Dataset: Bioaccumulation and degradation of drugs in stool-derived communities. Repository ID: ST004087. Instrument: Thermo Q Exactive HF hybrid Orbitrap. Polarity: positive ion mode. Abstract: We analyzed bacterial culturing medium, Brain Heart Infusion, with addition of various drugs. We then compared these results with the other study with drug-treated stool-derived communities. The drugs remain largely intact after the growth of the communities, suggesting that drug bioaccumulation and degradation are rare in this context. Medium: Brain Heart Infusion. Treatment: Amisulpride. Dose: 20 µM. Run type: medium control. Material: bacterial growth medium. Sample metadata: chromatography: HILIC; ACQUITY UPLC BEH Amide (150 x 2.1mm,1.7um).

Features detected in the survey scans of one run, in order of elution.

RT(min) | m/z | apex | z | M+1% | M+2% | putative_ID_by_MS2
0.34 | 144.9822 | 1.8e8 | 1 | 4 | 46 |
0.34 | 214.0897 | 1.2e8 | 1 | 10 | 4 |
0.34 | 141.9587 | 1.1e8 | 1 | 3 | 3 |
0.34 | 113.9640 | 3.0e7 | 1 | 2 | 2 |
0.34 | 114.0916 | 1.6e7 | 1 | 5 | - |
0.34 | 103.9559 | 1.5e7 | - | - | - |
0.34 | 97.9691 | 1.5e7 | 1 | 2 | - |
0.34 | 121.9664 | 1.4e7 | - | - | - |
0.34 | 105.9541 | 6.7e6 | - | - | - |
0.34 | 139.9634 | 6.5e6 | - | - | - |
0.34 | 123.9646 | 5.2e6 | - | - | - |
0.34 | 287.8890 | 3.1e7 | 1 | 7 | 8 |
0.34 | 159.9693 | 2.2e7 | 1 | 4 | - |
0.34 | 305.8996 | 1.3e7 | 1 | 8 | 11 |
0.35 | 182.9852 | 1.1e8 | 1 | 4 | 14 |
0.35 | 328.9156 | 2.0e7 | 1 | 12 | 13 |
0.35 | 163.1330 | 7.6e6 | 1 | 9 | - |
0.35 | 186.9811 | 6.5e6 | - | - | - |
0.36 | 180.9899 | 6.7e6 | 1 | 6 | 12 |
0.36 | 139.9880 | 5.7e6 | 1 | 4 | 33 |
0.36 | 589.3973 | 1.5e7 | 1 | 36 | 9 | C33H57N4OS2+
0.36 | 138.9954 | 1.0e7 | 1 | 4 | 23 |
0.38 | 385.2456 | 5.6e7 | 1 | 22 | 8 | C19H37N4S2+
0.38 | 569.4061 | 9.0e6 | 1 | 39 | - |
0.40 | 431.2092 | 5.0e6 | 1 | 21 | - |
0.41 | 137.1074 | 2.0e7 | - | - | - | C8H13N2+
0.41 | 362.2904 | 8.6e6 | - | - | - |
0.41 | 199.1127 | 8.5e6 | - | - | - |
0.41 | 390.3217 | 8.1e6 | 1 | 24 | - |
0.41 | 437.1938 | 5.6e6 | - | - | - |
0.42 | 432.2385 | 7.5e7 | 1 | 26 | - |
0.42 | 415.2118 | 3.1e7 | 1 | 25 | - |
0.42 | 460.2699 | 1.7e7 | 1 | 27 | - | C26H38NO6+
0.42 | 109.0763 | 9.7e7 | 1 | 6 | - | C6H9N2+
0.42 | 123.0919 | 2.0e7 | 1 | 7 | - | C7H11N2+
0.42 | 98.5124 | 2.0e7 | - | - | - |
0.42 | 461.2948 | 1.2e7 | 1 | 28 | - |
0.43 | 211.1442 | 1.1e8 | 1 | 12 | 1 |
0.43 | 110.0203 | 2.8e7 | - | - | - |
0.43 | 121.0684 | 2.6e7 | 1 | 5 | 4 | C5H13OS+
0.43 | 328.9156 | 1.8e7 | 1 | 9 | 14 |
0.43 | 352.0957 | 1.3e7 | 1 | 16 | - |
0.43 | 259.0750 | 1.3e7 | 1 | 12 | 6 |
0.43 | 105.0372 | 1.2e7 | - | - | - |
0.43 | 287.8890 | 1.1e7 | 1 | 8 | 10 |
0.43 | 102.1281 | 9.7e6 | 1 | 7 | - | C6H16N+
0.43 | 111.0920 | 7.5e6 | 1 | 7 | - |
0.43 | 84.0812 | 7.3e6 | - | - | - |
0.43 | 265.0974 | 7.1e6 | 1 | 15 | - |
0.43 | 167.1180 | 6.4e6 | 1 | 9 | - |
0.43 | 180.1020 | 6.2e6 | 1 | 11 | - |
0.43 | 154.9903 | 6.0e6 | - | - | - |
0.43 | 305.8996 | 5.1e6 | - | - | - |
0.44 | 245.1287 | 8.4e7 | 1 | 15 | 1 |
0.44 | 197.1286 | 4.6e7 | 1 | 10 | - |
0.44 | 345.0535 | 7.5e6 | 1 | 22 | - |
0.44 | 60.0450 | 6.5e6 | - | - | - |
0.44 | 229.1008 | 2.3e7 | 1 | 11 | - | C10H17N2O2S+
0.44 | 105.0373 | 9.9e6 | - | - | - |
0.44 | 144.0479 | 7.4e6 | 1 | 5 | - |
0.44 | 284.1396 | 5.7e6 | - | - | - |
0.45 | 152.0707 | 9.4e6 | 1 | 8 | - | C8H10NO2+
0.45 | 156.1021 | 7.6e6 | 1 | 8 | - | C8H14NO2+
0.45 | 153.1024 | 1.3e7 | 1 | 9 | - | C8H13N2O+
0.45 | 165.1024 | 1.3e7 | 1 | 9 | - | C9H13N2O+
0.45 | 114.0916 | 5.9e6 | 1 | 7 | - |
0.46 | 338.0800 | 6.2e6 | 1 | 15 | - |
0.47 | 142.0864 | 1.1e7 | - | - | - |
0.47 | 96.0448 | 7.1e6 | 1 | 5 | - |
0.47 | 132.1021 | 1.6e7 | 1 | 6 | - | C6H14NO2+
0.47 | 118.0865 | 8.4e6 | 1 | 5 | - |
0.47 | 340.1329 | 5.2e6 | 1 | 16 | - |
0.49 | 125.0712 | 5.2e6 | 1 | 8 | - | C6H9N2O+
0.51 | 241.1548 | 1.0e7 | 1 | 12 | - | C12H21N2O3+
0.51 | 110.0203 | 9.9e6 | - | - | - |
0.51 | 202.1439 | 7.0e6 | 1 | 13 | - | C10H20NO3+
0.52 | 93.0373 | 2.5e7 | 1 | 3 | 5 |
0.53 | 139.0867 | 3.8e7 | 1 | 7 | - | C7H11N2O+
0.53 | 132.1020 | 1.5e7 | - | - | - | C6H14NO2+
0.53 | 195.1130 | 1.4e7 | 1 | 10 | - | C10H15N2O2+
0.53 | 227.1392 | 1.0e7 | 1 | 11 | - | C11H19N2O3+
0.53 | 309.0872 | 6.9e6 | 1 | 20 | - |
0.53 | 257.1861 | 5.1e6 | 1 | 14 | - |
0.53 | 96.0448 | 5.0e6 | - | - | - |
0.53 | 79.0217 | 2.3e7 | - | - | - |
0.53 | 181.0973 | 5.7e6 | 1 | 8 | - | C9H13N2O2+
0.54 | 86.0605 | 2.3e7 | 1 | 5 | - |
0.54 | 430.2010 | 1.3e7 | 1 | 23 | - | C19H32N3O6S+
0.54 | 114.0552 | 7.7e6 | 1 | 4 | - | C5H8NO2+
0.55 | 100.0760 | 1.1e8 | 1 | 5 | - |
0.55 | 261.1236 | 1.3e7 | 1 | 14 | - | cyclo(tyrosyl-prolyl), C14H16N2O3 [M+H]+
0.55 | 219.9727 | 5.0e7 | 1 | 4 | 4 |
0.55 | 80.0250 | 2.4e7 | - | - | - |
0.55 | 178.9461 | 1.8e7 | - | - | - |
0.55 | 361.0484 | 5.3e6 | - | - | - |
0.57 | 287.1967 | 5.9e6 | - | - | - |
0.57 | 252.1232 | 5.6e6 | 1 | 13 | - |
0.57 | 135.4995 | 5.6e6 | - | - | - |
0.58 | 79.0216 | 5.2e9 | 1 | 0 | 6 |
0.58 | 256.9600 | 7.2e7 | 1 | 5 | 8 |
0.59 | 79.0217 | 5.4e9 | 1 | 0 | 7 |
0.59 | 144.9879 | 2.4e7 | - | - | - |
0.60 | 158.0347 | 1.4e7 | - | - | - |
0.61 | 79.0216 | 5.6e9 | 1 | 3 | 6 |
0.61 | 80.0211 | 5.3e7 | 1 | 3 | 16 |
0.61 | 63.9983 | 3.2e7 | - | - | - |
0.61 | 61.0112 | 2.5e7 | - | - | - |
0.61 | 101.0035 | 6.7e6 | - | - | - |
0.61 | 157.0352 | 8.8e8 | 1 | 4 | 9 | C4H13O2S2+
0.62 | 62.0190 | 5.0e6 | - | - | - |
0.64 | 123.0555 | 9.0e7 | 1 | 7 | - | Nicotinamide, C6H6N2O [M+H]+
0.64 | 183.1129 | 7.9e6 | - | - | - | C9H15N2O2+
0.65 | 81.0174 | 2.9e8 | - | - | - |
0.65 | 80.0211 | 4.2e7 | - | - | - |
0.65 | 120.0480 | 1.1e7 | - | - | - |
0.66 | 79.0216 | 5.2e9 | - | - | - |
0.67 | 79.0216 | 4.8e9 | - | - | - |
0.67 | 273.9501 | 5.5e6 | - | - | - |
0.68 | 110.0603 | 3.5e7 | - | - | - | C6H8NO+
0.68 | 218.1388 | 5.8e6 | 1 | 14 | - | C10H20NO4+
0.68 | 261.1234 | 1.8e7 | 1 | 20 | - | C14H17N2O3+
0.69 | 81.0175 | 1.3e8 | - | - | - |
0.70 | 199.1078 | 8.5e6 | 1 | 12 | - |
0.70 | 126.0551 | 8.4e6 | - | - | - | C6H8NO2+
0.70 | 79.0096 | 8.3e6 | - | - | - |
0.71 | 219.9726 | 3.1e7 | - | - | - |
0.71 | 169.0972 | 8.0e6 | 1 | 7 | - | C8H13N2O2+
0.72 | 86.0605 | 3.2e7 | 1 | 5 | - |
0.72 | 146.0813 | 2.6e7 | 1 | 6 | - |
0.72 | 155.0816 | 8.2e6 | 1 | 8 | - |
0.73 | 144.9822 | 6.7e6 | 1 | 6 | - |
0.73 | 79.0190 | 5.8e6 | - | - | - |
0.73 | 173.1286 | 5.7e6 | 1 | 7 | - | N-(4-acetamidobutyl)acetamide, C8H16N2O2 [M+H]+
0.74 | 193.1700 | 8.5e6 | 1 | 12 | - | C12H21N2+
0.74 | 80.0250 | 2.6e7 | - | - | - |
0.75 | 86.0605 | 9.8e6 | - | - | - |
0.76 | 98.0604 | 6.1e6 | 1 | 8 | - |
0.77 | 314.2075 | 1.2e7 | 1 | 17 | - | C15H28N3O4+
0.77 | 182.1289 | 6.5e6 | 1 | 11 | - | C9H16N3O+
0.77 | 124.0871 | 5.3e6 | - | - | - | C6H10N3+
0.78 | 79.0216 | 3.5e8 | - | - | - |
0.78 | 179.1543 | 1.4e7 | 1 | 11 | - |
0.79 | 141.9586 | 7.9e6 | - | - | - |
0.79 | 74.0969 | 5.5e6 | - | - | - |
0.81 | 140.0707 | 9.1e6 | - | - | - | C7H10NO2+
0.81 | 213.1386 | 7.5e6 | 1 | 16 | 13 | C14H17N2+
0.82 | 165.1387 | 2.6e7 | 1 | 10 | - | C10H17N2+
0.82 | 102.1280 | 1.0e7 | - | - | - | C6H16N+
0.83 | 182.9852 | 2.7e7 | - | - | - |
0.83 | 191.1542 | 9.7e6 | 1 | 13 | - | C12H19N2+
0.83 | 293.1132 | 7.4e6 | - | - | - |
0.85 | 199.1229 | 1.0e7 | 1 | 14 | - | C13H15N2+
0.85 | 157.0972 | 6.5e6 | 1 | 7 | - | C7H13N2O2+
0.86 | 79.0217 | 1.3e8 | - | - | - |
0.86 | 151.1230 | 3.1e7 | 1 | 9 | - | C9H15N2+
0.86 | 250.1162 | 8.2e6 | 1 | 10 | - |
0.86 | 185.0921 | 6.8e6 | 1 | 9 | - |
0.87 | 298.0968 | 9.4e7 | 1 | 12 | 4 | 5'-methylthioadenosine, C11H15N5O3S [M+H]+
0.87 | 228.1343 | 5.7e7 | 1 | 11 | - | C10H18N3O3+
0.87 | 211.1077 | 1.2e7 | 1 | 11 | - | C10H15N2O3+
0.87 | 92.5434 | 8.0e6 | - | - | - |
0.87 | 213.1233 | 5.8e6 | - | - | - | C10H17N2O3+
0.87 | 136.0618 | 5.0e6 | - | - | - | C5H6N5+
0.87 | 88.1125 | 4.9e6 | - | - | - |
0.89 | 370.1794 | 2.1e9 | 1 | 19 | 4 | Amisulpride, C17H27N3O4S [M+H]+
0.89 | 92.5436 | 2.4e7 | - | - | - |
0.89 | 92.5454 | 1.6e7 | - | - | - |
0.89 | 242.0487 | 1.1e7 | - | - | - |
0.89 | 124.0871 | 6.5e6 | - | - | - | C6H10N3+
0.90 | 277.1784 | 8.4e6 | - | - | - |
0.91 | 185.1073 | 8.9e6 | 1 | 13 | - | C12H13N2+
0.92 | 243.1340 | 7.6e6 | - | - | - | C11H19N2O4+
0.93 | 262.1186 | 4.9e6 | - | - | - | C13H16N3O3+
0.94 | 186.0761 | 5.6e6 | - | - | - | C8H12NO4+
0.95 | 132.1020 | 1.4e7 | - | - | - | C6H14NO2+
0.96 | 242.0999 | 5.5e6 | - | - | - |
0.96 | 183.0915 | 5.3e6 | 1 | 15 | - |
0.96 | 220.1180 | 5.2e7 | 1 | 10 | - | pantothenic acid, C9H17NO5 [M+H]+
0.98 | 370.0497 | 7.1e6 | - | - | - |
0.98 | 370.1437 | 6.0e6 | - | - | - |
0.99 | 370.3095 | 5.4e6 | 1 | 19 | - |
1.00 | 242.1499 | 5.8e7 | 1 | 9 | - |
1.00 | 372.1856 | 3.2e7 | - | - | - |
1.00 | 199.1078 | 2.8e7 | 1 | 10 | - | C9H15N2O3+
1.00 | 370.2069 | 1.5e7 | - | - | - |
1.00 | 370.2014 | 1.3e7 | - | - | - |
1.00 | 264.1319 | 1.1e7 | 1 | 12 | - |
1.00 | 225.1233 | 1.0e7 | 1 | 14 | - | C11H17N2O3+
1.01 | 175.1077 | 1.1e7 | 1 | 9 | - |
1.01 | 132.1020 | 2.0e7 | - | - | - | C6H14NO2+
1.03 | 276.1343 | 6.9e6 | 1 | 19 | - | C14H18N3O3+
1.03 | 86.0968 | 6.5e6 | - | - | - | C5H12N+
1.04 | 411.2602 | 1.7e7 | 1 | 24 | 4 | C20H35N4O5+
1.05 | 124.0395 | 3.6e7 | 1 | 6 | - | C6H6NO2+
1.05 | 330.2024 | 1.1e7 | 1 | 16 | 3 | C15H28N3O5+
1.05 | 185.0921 | 1.0e7 | 1 | 10 | - | C8H13N2O3+
1.05 | 427.2553 | 8.5e6 | - | - | - |
1.05 | 124.0871 | 8.0e6 | - | - | - | C6H10N3+
1.05 | 79.0217 | 5.9e7 | - | - | - |
1.05 | 214.1186 | 1.3e7 | 1 | 9 | - | C9H16N3O3+
